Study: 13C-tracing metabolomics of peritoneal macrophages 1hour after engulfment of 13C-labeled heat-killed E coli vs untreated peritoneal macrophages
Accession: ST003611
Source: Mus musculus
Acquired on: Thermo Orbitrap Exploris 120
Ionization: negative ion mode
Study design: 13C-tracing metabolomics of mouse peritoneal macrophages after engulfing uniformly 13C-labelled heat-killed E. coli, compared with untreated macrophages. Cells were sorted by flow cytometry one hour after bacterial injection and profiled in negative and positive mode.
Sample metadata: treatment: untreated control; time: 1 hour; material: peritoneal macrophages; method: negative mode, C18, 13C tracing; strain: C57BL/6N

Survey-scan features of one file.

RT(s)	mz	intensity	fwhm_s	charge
126	473.218	2.0e7	2	1
126	459.203	2.3e6	2	1
126	371.244	1.3e6	3	1
126	465.305	1.2e6	1	1
127	241.181	1.5e6	5	1
127	158.127	3.8e6	2	-
127	255.197	1.6e7	2	1
127	211.134	1.3e7	2	1
127	487.419	7.8e6	2	1
127	463.328	2.4e6	2	1
127	585.492	1.6e6	2	1
127	464.315	1.6e6	4	-
127	145.963	3.5e6	4	-
128	171.139	2.3e6	1	-
128	405.304	9.8e5	14	-
129	257.212	2.2e6	3	1
129	488.895	1.3e6	2	-
129	432.868	1.3e6	1	-
129	490.892	1.0e6	1	-
130	269.212	3.7e6	2	1
130	428.874	3.3e6	2	1
130	426.877	1.9e6	1	1
130	225.150	1.2e6	3	1
130	315.254	9.7e6	2	1
131	257.176	4.2e7	2	1
131	313.079	9.0e6	2	-
131	587.471	5.7e6	2	1
131	563.381	1.8e6	2	1
131	314.078	1.6e6	2	-
131	865.502	1.5e6	1	1
131	446.171	1.4e6	20	-
131	403.289	2.9e6	15	-
132	134.895	4.9e6	4	-
132	325.238	1.3e6	2	1
132	116.929	5.5e6	1	-
132	376.297	5.1e6	19	1
132	477.344	2.9e6	2	1
132	841.502	1.4e6	1	1
132	171.139	4.6e7	2	1
132	501.435	9.9e6	2	1
132	361.278	2.7e6	24	1
132	392.309	1.7e6	32	-
132	145.963	3.3e6	2	-
132	243.197	1.7e6	2	1
132	411.170	1.1e6	15	-
133	365.218	3.9e7	14	-
133	305.197	2.8e7	13	1
133	375.294	2.2e7	22	-
133	351.203	6.5e6	17	1
133	449.294	1.9e6	10	1
133	367.215	2.6e6	12	-
133	519.391	2.2e6	13	-
133	426.188	1.0e6	9	-
133	306.197	1.8e6	14	1
134	271.228	1.1e7	2	1
134	327.254	9.4e6	2	1
134	366.222	5.5e6	9	-
134	817.503	2.7e6	1	1
134	473.385	1.6e6	16	-
134	593.373	1.2e6	30	-
134	383.280	1.1e6	2	1
134	389.309	2.4e8	34	1
134	533.406	1.4e7	16	1
134	425.185	5.3e6	12	-
134	313.239	1.1e6	3	1
134	867.518	1.4e6	1	1
134	141.017	1.7e6	8	-
135	116.929	3.0e7	3	-
135	269.212	4.4e6	2	1
135	145.963	3.5e6	1	-
135	112.986	2.5e6	8	-
135	743.523	3.3e6	14	-
135	793.503	2.6e6	2	1
135	760.513	2.2e6	10	-
135	762.538	1.3e6	6	1
135	471.264	1.0e6	11	-
135	134.895	6.4e6	3	-
135	788.545	5.4e6	15	-
135	136.892	2.2e6	8	-
135	843.518	1.8e6	2	1
135	748.529	1.6e6	46	-
135	614.358	1.2e6	11	1
136	407.266	1.8e6	28	-
136	467.287	8.8e6	31	1
136	185.155	2.9e6	4	-
136	744.527	1.6e6	16	1
136	750.545	1.0e6	26	1
136	366.222	3.3e6	5	-
136	145.963	3.2e6	2	-
137	116.929	2.9e7	1	-
137	834.529	5.0e6	13	1
137	134.895	3.7e6	4	-
137	869.534	3.6e6	1	1
137	789.548	2.7e6	14	-
137	761.534	2.4e6	8	-
137	341.270	2.2e6	2	1
137	786.529	2.1e6	12	1
137	722.513	1.8e6	14	-
137	766.539	1.2e6	14	-
137	453.271	1.2e6	23	-
137	112.986	3.1e6	2	-
137	470.261	4.6e6	11	-
137	114.934	1.6e6	4	-
138	297.244	8.9e6	2	1
138	185.155	6.2e6	1	1
138	515.450	1.7e6	2	1
138	233.155	1.3e6	2	-
138	145.963	3.5e6	2	-
138	769.503	1.6e6	2	1
139	199.170	7.2e6	1	1
139	165.041	6.0e6	1	-
139	529.466	1.6e6	2	1
139	845.534	1.4e6	2	1
139	819.518	1.2e7	2	1
139	117.929	3.8e6	2	-
139	661.417	1.0e6	1	1
139	116.929	3.5e7	2	-
140	112.986	3.5e6	4	-
140	103.040	1.0e6	25	-
140	443.242	3.8e6	15	-
140	445.239	1.4e6	14	1
141	116.929	3.6e7	2	-
141	145.963	3.4e6	2	-
141	366.222	2.1e6	1	-
141	311.259	1.1e6	2	1
142	795.518	6.6e6	2	1
142	205.160	3.9e6	1	1
142	341.174	3.6e6	16	-
142	366.223	2.0e6	6	-
142	173.046	1.2e6	11	-
143	857.518	1.1e7	2	1
143	883.534	1.1e7	2	1
143	117.929	4.6e6	4	-
143	543.482	1.4e6	2	1
143	213.186	4.4e6	2	1
143	134.895	3.0e6	2	-
143	821.534	2.6e6	2	1
144	116.929	4.0e7	5	-
144	145.963	3.6e6	3	-
144	529.466	8.3e6	2	1
144	299.259	3.4e6	2	1
144	112.986	3.4e6	4	-
144	505.375	1.8e6	2	1
144	329.288	1.3e6	39	1
144	786.508	1.1e6	2	1
144	745.503	1.1e6	2	-
144	199.170	2.1e7	1	1
145	114.934	2.0e6	12	-
145	700.529	2.0e6	39	-
145	117.929	5.1e6	4	-
145	297.244	3.0e6	2	1
145	343.171	1.4e6	16	-
146	389.326	1.2e6	34	-
146	145.963	3.2e6	1	-
146	821.534	2.1e6	2	1
147	771.518	6.5e6	2	1
147	369.301	3.4e6	2	1
147	271.228	3.3e6	2	1
147	269.212	1.4e6	2	1
147	116.929	3.9e7	4	-
147	225.186	1.1e6	2	1
148	112.986	3.4e6	2	-
148	833.519	2.4e6	2	-
148	173.046	1.3e6	15	-
148	159.066	1.3e6	47	-
148	118.927	1.2e6	15	-
148	859.534	4.9e6	2	1
148	117.929	4.4e6	7	-
149	145.963	3.3e6	4	-
149	227.202	9.8e5	2	-
149	712.492	1.5e6	3	1
149	738.508	1.2e6	7	-
149	797.534	1.2e6	2	1
149	126.965	1.2e6	72	-
149	775.550	2.3e6	5	1
150	129.056	1.1e6	8	-
150	112.986	3.5e6	3	-
151	239.060	1.2e6	2	-
151	116.929	3.5e7	2	-
151	213.186	4.0e6	2	1
151	543.482	1.8e6	2	1
152	145.963	3.4e6	3	-
152	339.290	2.9e6	2	1
152	112.986	3.6e6	5	-
152	823.550	2.3e6	2	1
153	134.895	2.2e6	19	-
153	83.025	1.0e6	1	-
153	869.555	2.7e6	3	1
153	843.539	1.1e6	3	1
154	158.939	1.7e6	21	-
154	116.929	3.4e7	1	-
155	117.929	4.1e6	2	-
155	327.233	4.2e6	1	1
157	116.929	3.5e7	1	-
157	241.217	4.0e6	2	1
157	145.963	3.4e6	6	-
157	571.513	1.2e6	2	1
157	714.509	1.0e6	22	-
157	129.056	1.0e6	4	-
158	389.296	1.0e6	12	-
